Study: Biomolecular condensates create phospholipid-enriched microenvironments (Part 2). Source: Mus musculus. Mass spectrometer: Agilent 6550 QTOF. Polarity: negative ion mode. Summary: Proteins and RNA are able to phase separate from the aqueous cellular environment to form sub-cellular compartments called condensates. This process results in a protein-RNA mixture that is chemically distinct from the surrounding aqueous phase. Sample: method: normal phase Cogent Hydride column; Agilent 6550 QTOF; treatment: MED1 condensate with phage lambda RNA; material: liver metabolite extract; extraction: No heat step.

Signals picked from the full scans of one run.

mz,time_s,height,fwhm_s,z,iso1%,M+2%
342.000,36,2.7e6,4,1,11,-
340.001,36,1.8e6,5,1,21,-
267.015,36,1.1e6,5,1,12,-
345.999,36,1.1e6,4,1,16,-
660.042,36,6.0e5,3,1,27,-
688.996,36,4.3e5,3,-,-,-
631.089,36,2.9e5,4,1,28,-
359.990,36,1.8e5,6,-,-,-
103.920,36,9.0e4,4,-,-,-
300.007,36,8.8e4,9,-,-,-
338.006,36,8.7e4,12,-,-,-
331.998,36,7.2e4,5,-,-,-
389.077,36,5.1e4,9,-,-,-
417.073,36,1.2e6,14,1,23,4
253.000,36,1.0e6,6,1,11,-
317.046,36,1.0e6,6,1,10,-
252.015,36,8.6e5,7,-,-,-
449.099,36,2.2e5,15,1,25,-
435.083,36,2.1e5,14,-,-,-
326.031,36,2.0e5,8,1,19,-
223.025,36,1.8e5,5,-,-,-
125.996,36,1.7e5,5,-,-,-
607.131,36,1.7e5,8,1,24,-
165.020,36,1.6e5,11,-,-,-
104.001,36,1.2e5,6,-,-,-
234.005,36,1.1e5,7,-,-,-
285.991,36,9.7e4,11,-,-,-
433.068,36,9.7e4,8,-,-,-
335.048,36,7.3e4,10,-,-,-
164.036,36,7.3e4,13,-,-,-
461.966,36,7.2e4,6,-,-,-
208.025,36,7.2e4,7,-,-,-
209.009,36,6.7e4,9,-,-,-
373.083,36,5.4e4,15,-,-,-
333.038,36,5.3e4,14,-,-,-
191.020,36,5.3e4,15,-,-,-
281.030,36,5.3e4,8,-,-,-
418.030,36,5.2e4,11,-,-,-
219.488,38,4.7e5,13,2,24,-
477.938,38,9.2e4,9,-,-,-
394.987,38,8.9e4,14,-,-,-
350.997,38,8.8e4,13,-,-,-
94.981,38,5.3e4,16,-,-,-
123.044,38,1.2e5,16,-,-,-
59.013,39,9.8e5,17,1,2,-
145.039,39,6.1e5,16,-,-,-
155.002,39,1.7e5,17,-,-,-
392.011,39,6.4e4,16,-,-,-
138.985,39,6.1e4,19,-,-,-
555.915,39,6.0e4,13,-,-,-
194.906,40,3.3e5,15,-,-,-
313.065,40,1.4e5,14,-,-,-
192.990,40,5.0e4,18,-,-,-
130.946,41,1.4e5,17,-,-,-
174.955,41,6.5e4,15,-,-,-
94.995,42,1.3e5,16,-,-,-
130.993,42,7.0e4,19,-,-,-
132.924,42,6.0e4,17,-,-,-
195.906,42,5.9e4,13,-,-,-
114.934,42,5.5e4,15,-,-,-
154.948,43,1.1e5,16,-,-,-
334.064,43,8.8e4,15,-,-,-
220.989,43,5.4e4,20,-,-,-
244.989,43,5.0e4,18,-,-,-
234.923,44,4.9e5,15,-,-,-
115.921,44,2.2e5,17,-,-,-
144.992,44,1.7e5,18,-,-,-
117.929,44,1.2e5,16,-,-,-
162.983,44,1.1e5,19,-,-,-
100.934,44,9.2e4,17,-,-,-
118.993,44,7.7e4,18,-,-,-
235.923,44,5.7e4,13,-,-,-
232.925,45,4.5e6,15,-,-,-
292.892,45,2.0e6,14,-,-,-
116.929,45,1.1e6,16,-,-,-
293.891,45,3.7e5,14,-,-,-
329.039,45,2.1e5,15,1,15,-
246.940,45,1.1e5,15,-,-,-
431.088,45,9.3e4,15,1,30,-
352.858,45,8.9e4,12,1,25,22
194.989,45,6.9e4,20,-,-,-
173.958,45,5.9e4,14,-,-,-
416.088,45,5.6e4,13,-,-,-
159.066,45,5.3e4,14,-,-,-
143.108,45,5.3e4,14,-,-,-
291.084,46,6.5e6,15,1,9,2
310.903,46,1.3e6,14,-,-,-
305.100,46,1.2e6,14,1,12,-
262.069,46,7.2e5,14,1,9,-
292.946,46,6.4e5,15,1,18,14
233.925,46,6.1e5,15,-,-,-
172.958,46,5.3e5,16,-,-,-
336.899,46,3.8e5,13,1,24,17
370.869,46,3.5e5,12,1,25,22
294.890,46,3.0e5,15,-,-,-
311.902,46,2.4e5,14,-,-,-
391.008,46,2.3e5,15,-,-,-
312.900,46,2.0e5,14,1,16,-
255.233,46,1.7e5,15,1,19,-
283.264,46,1.5e5,16,-,-,-
290.099,46,1.5e5,15,-,-,-
158.940,46,1.1e5,18,-,-,-
335.902,46,9.5e4,13,-,-,-
430.835,46,9.2e4,12,1,34,26
157.124,46,6.2e4,14,-,-,-
405.022,46,6.1e4,14,-,-,-
276.994,46,5.4e4,18,-,-,-
88.004,46,5.0e4,16,-,-,-
267.081,47,1.2e5,5,-,-,-
258.921,47,1.2e5,13,-,-,-
228.010,47,1.1e5,5,-,-,-
199.998,47,1.0e5,5,-,-,-
145.540,47,8.1e4,15,-,-,-
39.004,47,7.5e4,16,-,-,-
171.139,47,6.0e4,14,-,-,-
259.083,48,3.7e5,6,2,32,-
222.093,48,2.8e5,5,2,20,-
236.109,48,2.1e5,4,2,22,-
221.086,48,1.6e5,5,-,-,-
261.099,48,1.3e5,5,-,-,-
229.101,48,1.1e5,5,-,-,-
260.088,48,1.0e5,5,-,-,-
207.995,48,9.4e4,5,-,-,-
316.130,48,6.8e4,4,-,-,-
288.122,48,6.3e4,4,-,-,-
208.078,48,6.1e4,4,-,-,-
309.143,48,5.9e4,4,-,-,-
308.123,49,9.0e4,4,-,-,-
248.081,49,8.5e4,5,-,-,-
298.945,50,2.2e7,8,1,6,5
421.227,50,1.8e6,5,1,22,6
498.931,50,1.6e6,7,1,9,4
321.044,50,1.2e6,5,1,16,5
465.304,50,6.3e5,5,1,31,11
489.277,50,3.6e5,7,1,30,-
293.177,50,3.0e5,14,1,15,-
349.003,50,2.1e5,6,1,22,-
533.257,50,9.0e4,5,-,-,-
337.037,50,6.7e4,6,-,-,-
363.017,50,6.4e4,5,-,-,-
335.059,50,6.2e4,7,-,-,-
547.273,50,5.5e4,4,-,-,-
325.185,51,4.9e6,7,1,18,4
339.200,51,2.9e6,6,1,19,5
265.149,51,2.0e6,5,1,13,4
213.965,51,1.1e6,5,1,9,8
435.958,51,1.1e6,6,1,10,9
280.953,51,3.8e5,8,-,-,-
98.949,51,3.6e5,6,-,-,-
519.278,51,3.0e5,4,1,32,-
212.003,51,2.6e5,5,1,13,-
417.210,51,2.3e5,5,1,27,-
535.273,51,2.2e5,5,1,34,-
333.008,51,2.0e5,6,1,23,-
483.314,51,1.7e5,5,1,30,-
481.299,51,1.7e5,4,1,27,-
279.164,51,1.6e5,5,-,-,-
100.946,51,1.3e5,6,-,-,-
309.173,51,1.2e5,6,-,-,-
421.942,51,1.1e5,8,-,-,-
187.007,51,1.1e5,5,-,-,-
172.992,51,1.0e5,5,-,-,-
497.294,51,9.9e4,5,-,-,-
365.164,51,8.2e4,5,-,-,-
323.188,51,8.2e4,6,-,-,-
537.289,51,7.5e4,6,-,-,-
499.309,51,7.2e4,7,-,-,-
353.211,51,7.1e4,5,-,-,-
521.292,51,7.0e4,5,-,-,-
493.263,51,6.6e4,4,-,-,-
201.023,51,6.5e4,5,-,-,-
451.953,51,5.1e4,7,-,-,-
495.278,51,5.0e4,5,-,-,-
479.284,51,5.0e4,4,-,-,-
311.169,52,5.3e6,7,1,17,4
297.154,52,1.5e6,7,1,17,-
603.259,52,2.1e5,9,1,33,-
617.274,52,2.0e5,8,1,34,-
631.290,52,1.3e5,8,1,33,-
188.984,52,1.0e5,22,-,-,-
562.958,52,1.0e5,9,-,-,-
425.109,52,9.3e4,6,-,-,-
518.969,52,8.3e4,7,-,-,-
331.191,52,8.2e4,6,-,-,-
480.958,52,7.9e4,8,-,-,-
468.972,52,7.8e4,7,-,-,-
512.962,52,7.3e4,8,-,-,-
418.977,52,6.6e4,7,-,-,-
589.245,52,6.4e4,8,-,-,-
317.176,52,6.0e4,6,-,-,-
430.963,52,5.9e4,7,-,-,-
557.238,52,5.9e4,8,-,-,-
439.124,52,5.5e4,5,-,-,-
574.243,52,5.3e4,7,-,-,-
411.094,53,1.0e5,5,-,-,-
236.097,55,1.3e5,8,-,-,-
637.359,55,7.7e4,7,1,38,-
651.375,55,6.5e4,7,1,45,-
623.344,55,5.6e4,7,-,-,-
473.282,56,7.8e4,10,1,32,-
